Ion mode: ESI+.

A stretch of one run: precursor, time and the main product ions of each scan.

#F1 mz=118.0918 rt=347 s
Mass,rel. int. (%)
83.930,100
86.098,82
104.065,71

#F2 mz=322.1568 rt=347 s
Mass,rel. int. (%)
262.121,100
286.122,36
160.090,35
286.141,30
84.043,26
129.063,22
157.029,22
183.156,21
263.119,20
289.085,20

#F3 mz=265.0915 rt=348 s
Mass,rel. int. (%)
121.066,100
250.110,38
84.044,24
138.091,19
103.055,16
130.051,15
221.130,14
130.053,14
175.087,9
203.082,8

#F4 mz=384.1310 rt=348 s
Mass,rel. int. (%)
252.074,100
162.078,29
188.057,18
192.052,14
253.077,11
136.061,10
148.062,6

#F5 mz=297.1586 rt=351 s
Mass,rel. int. (%)
195.075,100
149.073,40
261.126,29
254.119,25
83.059,23
196.079,23
254.138,23
147.042,21
193.101,21
212.106,20

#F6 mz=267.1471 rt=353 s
Mass,rel. int. (%)
121.065,100
250.109,32
103.057,28
130.051,26
153.956,18
121.087,14
138.090,12
138.098,11
251.130,11
267.148,11

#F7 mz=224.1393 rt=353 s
Mass,rel. int. (%)
165.055,100
91.054,90
93.070,62
119.049,32
121.068,30
163.077,16
91.062,13
132.079,9
195.109,9
195.016,9

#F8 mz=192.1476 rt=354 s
Mass,rel. int. (%)
105.069,100
133.066,79
135.044,54
103.053,28
91.053,24
134.069,19
107.054,18
106.072,15
79.056,14
90.047,12

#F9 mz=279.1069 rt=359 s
Mass,rel. int. (%)
149.023,100
176.985,69
279.110,41
153.958,32
159.983,26
194.996,25
219.058,22
173.054,20
204.008,20
177.007,18

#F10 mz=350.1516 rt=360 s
Mass,rel. int. (%)
204.065,100
130.065,71
203.082,37
103.057,32
175.085,31
160.078,29
205.073,27
158.060,26
130.050,24
203.069,23

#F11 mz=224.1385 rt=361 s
Mass,rel. int. (%)
165.056,100
93.070,60
121.064,39
91.055,33
165.128,13
119.050,13
169.034,11
163.077,10
115.055,8
164.072,8

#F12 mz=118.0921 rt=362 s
Mass,rel. int. (%)
87.003,100
113.964,100
108.911,90
113.973,79
